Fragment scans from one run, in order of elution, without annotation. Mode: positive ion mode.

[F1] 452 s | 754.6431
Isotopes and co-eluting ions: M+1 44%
strong (>30%): 754.6427
medium (5-30%): 457.3756 473.3712
weak (<5%): 89.0605 184.0743 256.2090 284.9410 457.4400 472.3586

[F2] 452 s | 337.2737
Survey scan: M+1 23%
strong (>30%): 67.0548 69.0706 81.0704 83.0860 95.0859 337.2772
medium (5-30%): 55.0549 57.0342 57.0705 79.0547 91.0547 93.0704 97.0652 97.1017 105.0703 107.0859 109.1016 119.0860 121.1013 123.1172 133.1017 135.1172 137.1327 147.1166 161.1323 175.1479 215.7635 263.2373

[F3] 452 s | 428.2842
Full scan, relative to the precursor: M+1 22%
strong (>30%): 428.2841
weak (<5%): 59.9437 60.9807 66.0818 85.0288 325.3284 347.7967 372.2226

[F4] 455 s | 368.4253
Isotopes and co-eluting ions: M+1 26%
strong (>30%): 368.4252
weak (<5%): 60.0814

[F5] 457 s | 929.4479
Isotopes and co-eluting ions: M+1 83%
strong (>30%): 167.0856
medium (5-30%): 929.4476

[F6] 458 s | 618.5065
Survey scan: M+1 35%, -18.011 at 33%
strong (>30%): 618.5082
medium (5-30%): 214.7833 214.8099 336.2510
weak (<5%): 60.9716 60.9745 65.9385 132.9481 208.1315 275.9235 318.2402 334.2377 598.7952

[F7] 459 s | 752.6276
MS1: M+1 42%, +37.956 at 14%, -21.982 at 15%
strong (>30%): 184.0734 471.3560 752.6277
medium (5-30%): 60.9800 86.0969 170.1174 457.3772
weak (<5%): 59.0496 60.0815 252.1965 302.1611

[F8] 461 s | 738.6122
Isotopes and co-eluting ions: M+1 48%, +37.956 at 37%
strong (>30%): 457.3387 738.6099
medium (5-30%): 227.1993 302.2092 443.3607
weak (<5%): 60.9799 70.0805 89.0592 91.9419 122.8599 133.0856 385.2019 441.4012 457.4023 726.5939

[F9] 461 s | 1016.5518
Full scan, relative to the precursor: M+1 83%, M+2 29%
strong (>30%): 88.1126 167.0858 929.4467
weak (<5%): 165.0698 286.0077 361.9370 932.7939

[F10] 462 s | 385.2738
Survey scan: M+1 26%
strong (>30%): 67.0549 79.0549 81.0704 91.0548 93.0703 95.0860 105.0704 107.0859 117.0699 119.0857 131.0857
medium (5-30%): 55.0551 57.0343 69.0704 95.0496 109.1012 121.1014 129.0698 133.1012 135.1169 143.0852 145.1009 147.1168 157.1015 159.1168 161.1320 171.1169 324.3267

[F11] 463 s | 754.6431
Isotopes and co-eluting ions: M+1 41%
strong (>30%): 754.6431
medium (5-30%): 457.3764 473.3712
weak (<5%): 60.9824 184.0732 194.1159 302.2077 320.2583 472.3580

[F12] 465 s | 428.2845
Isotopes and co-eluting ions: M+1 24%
strong (>30%): 428.2844
weak (<5%): 60.9563 214.8647 245.2336 311.2975 325.3302 366.1776 372.2231

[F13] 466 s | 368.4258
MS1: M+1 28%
strong (>30%): 368.4257
weak (<5%): 60.0815

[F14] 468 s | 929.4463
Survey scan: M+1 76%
strong (>30%): 167.0856
medium (5-30%): 929.4476
weak (<5%): 165.0703

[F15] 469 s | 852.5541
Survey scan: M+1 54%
strong (>30%): 184.0734
medium (5-30%): 86.0970
weak (<5%): 124.9999

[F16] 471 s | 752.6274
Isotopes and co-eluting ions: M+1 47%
strong (>30%): 184.0734 752.6283
medium (5-30%): 86.0971 457.3767 471.3556

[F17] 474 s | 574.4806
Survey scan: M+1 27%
strong (>30%): 574.4812
medium (5-30%): 214.9431 292.2239 320.2560
weak (<5%): 55.0545 60.9303 71.0865 81.0704 95.0858 119.0854 133.1152 227.7699 238.8094 318.2413 345.9043 538.7023

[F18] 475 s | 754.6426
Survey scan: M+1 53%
strong (>30%): 754.6434
medium (5-30%): 184.0731 457.3767 473.3719
weak (<5%): 53.9846 67.0653 102.1280 117.0577 185.0769 194.1176 247.7775 260.0121 302.1635 355.1562 530.5893 583.5177

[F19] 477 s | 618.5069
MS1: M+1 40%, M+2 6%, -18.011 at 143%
strong (>30%): 336.2509 618.5073
medium (5-30%): 194.1153 214.8321
weak (<5%): 60.9638 136.9578 208.1304 212.8378 318.2408 377.0120 451.9527 465.9240

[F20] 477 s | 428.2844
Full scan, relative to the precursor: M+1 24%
strong (>30%): 428.2842
weak (<5%): 215.7561 325.3315 372.2214 391.9689

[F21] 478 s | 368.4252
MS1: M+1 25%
strong (>30%): 368.4252
weak (<5%): 60.0814

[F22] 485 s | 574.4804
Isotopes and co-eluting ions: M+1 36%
strong (>30%): 574.4810
medium (5-30%): 292.2245 320.2561
weak (<5%): 292.2607 320.2126

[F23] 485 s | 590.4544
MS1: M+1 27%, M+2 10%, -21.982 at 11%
strong (>30%): 89.0602 590.4457
medium (5-30%): 53.0143 133.0868 148.1959 245.2256 302.1714

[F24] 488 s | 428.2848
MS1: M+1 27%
strong (>30%): 428.2846
weak (<5%): 60.9815 302.1605 311.2938 324.3245 325.3307 372.2214

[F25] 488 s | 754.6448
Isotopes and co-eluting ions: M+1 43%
strong (>30%): 184.0736 754.6439
medium (5-30%): 86.0970 185.0772 457.3775 473.3723
weak (<5%): 60.9776 125.0000 186.0787 194.1155 302.2091 583.5225

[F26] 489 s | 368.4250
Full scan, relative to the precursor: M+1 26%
strong (>30%): 368.4251
weak (<5%): 60.0815

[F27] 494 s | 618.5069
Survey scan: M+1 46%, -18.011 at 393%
strong (>30%): 618.5079
medium (5-30%): 194.1157 214.8053 334.2398 336.2510
weak (<5%): 60.9752 81.0702 109.1009 208.1317 214.7790 318.2398 600.4631

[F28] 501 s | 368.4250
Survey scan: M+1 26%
strong (>30%): 368.4251

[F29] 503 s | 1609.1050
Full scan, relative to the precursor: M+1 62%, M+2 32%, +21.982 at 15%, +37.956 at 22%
strong (>30%): 184.0734
weak (<5%): 125.0000 185.0769 804.5571

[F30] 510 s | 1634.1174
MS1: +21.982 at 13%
strong (>30%): 184.0734
medium (5-30%): 125.0001

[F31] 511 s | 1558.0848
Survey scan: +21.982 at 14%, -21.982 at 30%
strong (>30%): 184.0734
weak (<5%): 125.0001 778.5402 780.5546

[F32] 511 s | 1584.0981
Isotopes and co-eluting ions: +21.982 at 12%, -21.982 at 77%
strong (>30%): 184.0734
weak (<5%): 125.0000 804.5511

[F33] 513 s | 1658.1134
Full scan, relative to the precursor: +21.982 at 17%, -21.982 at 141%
strong (>30%): 184.0734
weak (<5%): 125.0000 146.9818 804.5526 854.5696

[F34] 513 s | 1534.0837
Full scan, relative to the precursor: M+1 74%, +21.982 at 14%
strong (>30%): 184.0734
weak (<5%): 125.0000 754.5380 780.5530

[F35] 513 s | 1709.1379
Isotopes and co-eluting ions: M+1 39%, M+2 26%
strong (>30%): 184.0734
medium (5-30%): 125.0000
weak (<5%): 185.0770

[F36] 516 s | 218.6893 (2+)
strong (>30%): 56.4878 60.6310 63.0685 69.4350 85.1868 88.4605 93.0696 96.3509 136.0759 159.0203

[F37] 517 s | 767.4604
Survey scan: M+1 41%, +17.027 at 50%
strong (>30%): 146.9818 184.0734 643.4700
medium (5-30%): 67.0549 185.0773 621.4879
weak (<5%): 69.0705 79.0547 81.0703 86.0968 91.0546 95.0859 121.1013 125.0002 131.0859 767.4636

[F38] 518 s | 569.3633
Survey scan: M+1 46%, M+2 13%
strong (>30%): 184.0733 214.9305 214.9559 569.3691
medium (5-30%): 60.9244 75.1049 140.9534 164.9299 302.1640 329.1559 416.4250

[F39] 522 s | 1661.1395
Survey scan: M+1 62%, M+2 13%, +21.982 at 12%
strong (>30%): 184.0733
medium (5-30%): 125.0001
weak (<5%): 185.0768 830.5679 831.5732

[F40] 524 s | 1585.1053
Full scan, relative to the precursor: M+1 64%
strong (>30%): 184.0734
medium (5-30%): 185.0769
weak (<5%): 125.0000

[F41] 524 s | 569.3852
strong (>30%): 569.3840
weak (<5%): 60.9821 65.9650 184.0718 204.7969

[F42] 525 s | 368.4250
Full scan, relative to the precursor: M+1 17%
strong (>30%): 368.4251
weak (<5%): 60.0813

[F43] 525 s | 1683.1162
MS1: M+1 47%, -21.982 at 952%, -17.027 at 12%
strong (>30%): 146.9819 669.4862 670.4895 793.4790 794.4824 852.5518
medium (5-30%): 184.0736 198.0892 647.5037 648.5071 853.5562
weak (<5%): 513.2379

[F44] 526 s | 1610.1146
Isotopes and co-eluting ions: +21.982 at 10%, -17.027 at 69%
strong (>30%): 184.0734
weak (<5%): 125.0000 830.5681

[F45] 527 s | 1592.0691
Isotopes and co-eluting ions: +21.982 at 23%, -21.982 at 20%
strong (>30%): 184.0734
medium (5-30%): 125.0001 830.5710

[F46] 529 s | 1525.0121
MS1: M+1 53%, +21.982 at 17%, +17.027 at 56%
strong (>30%): 621.4886 622.4919
medium (5-30%): 105.0700 107.0862 131.0858 135.1174 184.0739
weak (<5%): 109.1017 117.0703 119.0864 121.1015 133.1015 145.1014 237.2208 311.2593 354.2788

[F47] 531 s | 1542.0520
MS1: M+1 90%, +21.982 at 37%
strong (>30%): 184.0734
medium (5-30%): 780.5563
weak (<5%): 125.0001

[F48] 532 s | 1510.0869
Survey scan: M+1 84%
strong (>30%): 184.0733
weak (<5%): 125.0001 730.5362 780.5541

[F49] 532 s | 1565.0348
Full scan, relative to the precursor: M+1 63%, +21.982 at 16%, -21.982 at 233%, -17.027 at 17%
strong (>30%): 146.9818 184.0734 619.4697 620.4733 743.4623 744.4656 802.5359 803.5386
medium (5-30%): 125.0002 185.0771 186.0777 311.2585 597.4874
weak (<5%): 489.2369 598.4918

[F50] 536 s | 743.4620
strong (>30%): 146.9818 184.0734 619.4700
medium (5-30%): 86.0968 185.0769
weak (<5%): 125.0003 311.2581 597.4862

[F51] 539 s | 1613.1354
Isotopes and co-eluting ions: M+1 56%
strong (>30%): 184.0734
medium (5-30%): 185.0769
weak (<5%): 125.0001 806.5690 807.5743

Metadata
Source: Mus musculus
Instrument: Thermo Q Exactive HF-X Orbitrap
Study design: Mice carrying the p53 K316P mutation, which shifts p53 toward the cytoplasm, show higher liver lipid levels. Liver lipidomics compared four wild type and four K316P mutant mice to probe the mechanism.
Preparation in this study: Flash-frozen liver crushed, extracted with water/methanol/MTBE with EquiSplash internal standard, reconstituted in IPA; RP C18 BEH LC, positive/negative switching, top 5 DDA on Q Exactive.
Sample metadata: genotype: p53 K316P mutant; method: reversed phase C18 lipidomics, positive/negative switching; material: liver; extract: water/methanol/MTBE liquid-liquid partition; strain: C57BL/6J
Title: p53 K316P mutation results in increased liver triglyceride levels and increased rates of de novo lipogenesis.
